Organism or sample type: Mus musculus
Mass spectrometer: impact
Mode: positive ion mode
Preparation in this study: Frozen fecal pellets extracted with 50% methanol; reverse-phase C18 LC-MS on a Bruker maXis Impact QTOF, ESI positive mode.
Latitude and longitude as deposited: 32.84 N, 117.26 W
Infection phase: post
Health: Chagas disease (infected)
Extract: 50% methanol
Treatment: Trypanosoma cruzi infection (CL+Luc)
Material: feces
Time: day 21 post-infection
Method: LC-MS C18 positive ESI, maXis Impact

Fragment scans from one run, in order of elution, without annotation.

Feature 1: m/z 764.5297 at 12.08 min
117.0949 7
175.1375 5
186.1286 5
380.2496 6
389.2544 5
409.2697 9
438.2928 9
438.7927 6
447.2945 7
467.3101 10
467.8153 5
496.3322 8
496.8336 6
505.3358 5
525.3546 6
525.8537 4
554.3753 6
554.8766 4
563.3780 5
583.3959 5
621.4212 5
679.4589 6
737.5038 7
744.8508 16
745.1821 20
745.5167 13
745.8513 4
764.5303 100

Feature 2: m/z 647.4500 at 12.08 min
117.0960 61
175.1366 51
351.2266 41
402.2641 42
409.2682 72
431.2829 70
438.2888 93
447.2978 55
460.2999 51
461.2909 46
467.3153 100
489.3235 53
490.3208 67
496.3313 84
496.8300 49
497.3281 47
505.3336 48
519.3349 49
525.3520 69
554.3759 59
554.8766 63
584.3957 41
609.3851 46
621.4129 46
645.1923 50

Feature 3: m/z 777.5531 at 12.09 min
99.0844 56
117.0950 93
157.1277 60
175.1356 57
233.1777 52
375.2367 50
380.2491 81
402.2624 85
409.2681 84
431.2836 70
433.2807 52
438.2902 78
447.2930 57
460.3032 100
467.3102 65
489.3237 82
491.3224 55
496.3316 72
505.3367 58
518.3434 55
525.3524 70
547.3683 52
563.3779 56
665.4479 50
679.4660 64
723.4846 49
737.5034 62
774.5349 61

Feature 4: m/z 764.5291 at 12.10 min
117.0952 5
175.1372 5
186.1282 4
380.2498 6
389.2534 5
409.2709 10
438.2921 11
438.7939 5
447.2959 8
467.3118 11
467.8135 5
496.3335 10
496.8339 6
505.3375 6
525.3540 8
525.8539 6
554.3746 7
554.8787 5
563.3786 5
583.3975 4
621.4202 6
679.4614 6
737.5053 7
744.8459 12
745.1826 14
745.5176 7
745.8525 4
764.5305 100

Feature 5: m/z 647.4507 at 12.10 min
117.0952 62
175.1377 43
380.2484 49
389.2553 48
403.2546 53
409.2687 69
431.2842 43
438.2909 50
438.7903 54
447.2968 49
461.2986 51
467.3093 100
467.8138 57
490.3164 60
496.3371 59
497.3271 43
505.3381 41
519.3429 58
525.3540 100
525.8508 59
548.3652 48
548.8592 42
554.3795 48
577.3752 45
583.3945 79
606.4026 41
609.3832 41
612.4187 49

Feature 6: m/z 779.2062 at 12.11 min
117.0950 5
157.1264 3
380.2502 3
389.2520 3
402.2624 3
409.2694 4
431.2820 5
433.2823 4
438.2930 5
447.2958 4
460.3072 5
460.8076 3
467.3145 5
489.3254 6
489.8271 3
491.3232 3
496.3345 6
505.3393 4
518.3441 5
518.8451 3
525.3556 4
547.3681 4
554.3721 4
621.4211 4
665.4458 3
679.4609 4
737.5064 4
779.2066 100

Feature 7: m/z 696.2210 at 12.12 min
117.0964 6
175.1379 6
388.2477 4
389.2517 4
425.2685 5
438.2913 5
447.2943 4
453.2987 4
467.3099 6
468.3107 6
475.3121 5
490.3173 5
496.3343 5
511.3396 5
525.3533 5
525.8563 4
533.3505 4
554.3791 5
577.3763 4
583.3911 4
598.4020 4
681.4568 4
692.4695 5
692.7188 10
692.9648 13
693.2191 6
693.4637 6
696.2210 100

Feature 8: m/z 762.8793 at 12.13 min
117.0953 44
175.1374 33
186.1297 25
380.2509 38
389.2539 40
409.2689 52
438.2926 66
438.7926 25
447.2951 53
467.3122 59
467.8131 37
496.3328 61
496.8357 32
505.3349 47
525.3539 48
525.8564 27
554.3745 41
554.8762 28
563.3777 38
621.4191 44
679.4628 52
737.5051 51
744.8513 30
745.1835 33
759.5239 79
759.8602 100
760.1910 75
760.5243 47

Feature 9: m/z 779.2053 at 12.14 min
99.0851 4
117.0955 5
157.1270 3
175.1361 4
375.2380 3
389.2559 3
402.2628 5
409.2694 5
431.2831 6
433.2814 3
438.2902 5
447.2951 4
460.3051 6
460.8037 4
467.3124 6
467.8119 3
489.3235 5
496.3315 6
496.8333 4
505.3380 3
518.3458 5
525.3546 4
547.3665 5
576.3862 4
621.4208 3
679.4614 4
737.5045 4
779.2065 100

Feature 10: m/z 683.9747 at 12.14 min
99.0852 11
117.0950 17
157.1275 11
175.1362 13
233.1777 16
395.2530 10
402.2626 12
405.2476 11
424.2735 12
438.2913 14
446.2901 10
447.2917 14
467.8186 11
475.3139 15
497.3264 11
504.3232 13
505.3316 10
525.3522 11
540.3620 11
680.4692 28
680.7227 40
680.9708 43
681.2222 21
681.4591 59
681.7103 100
681.9595 65
682.2127 50
682.4642 35

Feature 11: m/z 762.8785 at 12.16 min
117.0954 64
175.1370 54
186.1291 42
233.1788 35
380.2503 46
389.2544 52
409.2705 75
438.2901 86
438.7934 45
447.2964 80
467.3128 100
467.8136 50
496.3324 93
496.8354 49
505.3341 63
525.3550 76
525.8563 40
554.3752 62
563.3776 60
583.3975 43
621.4203 67
679.4623 70
737.5045 77
738.5125 36
759.5257 81
759.8578 96
760.1945 75
760.5272 39

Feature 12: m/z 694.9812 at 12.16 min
99.0843 25
117.0964 66
157.1283 31
175.1350 52
361.2248 25
417.2605 43
438.2877 26
467.3134 30
490.3229 26
496.3288 43
519.3392 25
533.3563 29
554.3771 40
563.3651 30
584.3907 30
620.4153 25
621.4092 28
674.4687 31
679.4594 32
691.4765 58
691.7231 40
691.9826 62
692.2216 31
692.4708 100
692.7158 80
692.9720 48
693.2157 43
693.4594 25

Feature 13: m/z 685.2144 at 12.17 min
99.0866 5
117.0953 7
133.0898 5
157.1257 5
175.1359 5
233.1797 5
371.2459 5
388.2457 5
395.2556 6
417.2681 7
424.2734 5
438.2884 7
446.2866 8
447.2895 5
468.3041 5
475.3084 5
505.3344 5
511.3370 5
525.3502 5
555.3679 5
569.3785 5
670.7097 6
679.4548 5
681.7123 14
681.9658 15
682.2135 11
682.4614 6
685.2144 100

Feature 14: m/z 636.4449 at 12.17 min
117.0971 41
226.9541 31
342.2231 30
352.2194 30
380.2520 29
409.2629 61
409.7737 37
410.2745 28
438.2869 44
439.2861 38
447.2970 30
467.3120 48
467.8122 53
496.3300 39
496.8362 47
497.3272 36
497.8254 29
504.3336 35
525.3524 49
525.8566 36
526.3475 42
547.3705 47
554.3738 63
554.8754 33
555.3753 28
583.3978 36
612.4272 30
634.4438 100

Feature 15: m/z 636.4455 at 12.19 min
117.0952 25
158.9658 18
175.1377 18
226.9535 30
351.2341 18
381.2420 20
389.2481 19
409.2659 26
431.2812 17
438.2884 35
439.2854 17
447.2943 21
467.3095 42
468.8080 17
496.3335 34
496.8372 26
525.3505 64
525.8607 26
554.3696 19
555.8652 18
563.3837 27
583.3936 28
584.3780 20
612.4162 20
621.4211 18
623.3983 18
634.1873 26
634.4482 100

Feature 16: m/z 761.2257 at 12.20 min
99.0848 26
117.0955 50
175.1376 38
186.1275 33
233.1788 32
313.2004 26
351.2269 27
380.2496 53
389.2542 41
409.2695 87
409.7716 43
438.2915 83
438.7900 35
447.2948 62
467.3124 100
467.8120 46
496.3303 78
496.8337 52
505.3381 56
525.3551 60
525.8548 47
554.3751 54
563.3777 37
583.3955 33
621.4209 44
679.4592 47
737.5040 61
759.5236 65

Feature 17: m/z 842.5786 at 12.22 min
99.0856 4
117.0952 7
157.1058 5
157.1259 5
175.1373 7
233.1779 5
409.2715 6
410.2543 4
438.2880 6
439.2823 6
447.2899 4
467.3101 5
467.8147 4
468.3020 4
496.3319 6
496.8328 5
525.3522 6
525.8527 4
526.3444 5
554.3771 5
563.3755 4
584.3843 4
621.4161 4
679.4631 4
737.5074 4
797.5239 4
823.2377 4
842.5795 100

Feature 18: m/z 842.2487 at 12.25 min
99.0838 8
108.0898 6
117.0949 10
157.1073 9
159.1431 6
226.9561 11
380.2467 6
409.2748 6
438.2884 6
467.3112 9
475.3079 6
496.3264 12
505.3369 9
525.3536 20
526.3465 8
540.3603 7
554.3796 8
554.8747 5
555.3710 6
613.4075 7
621.4199 6
642.4288 8
681.4593 5
707.4689 7
793.5422 8
793.8923 7
797.5350 6
842.2455 100
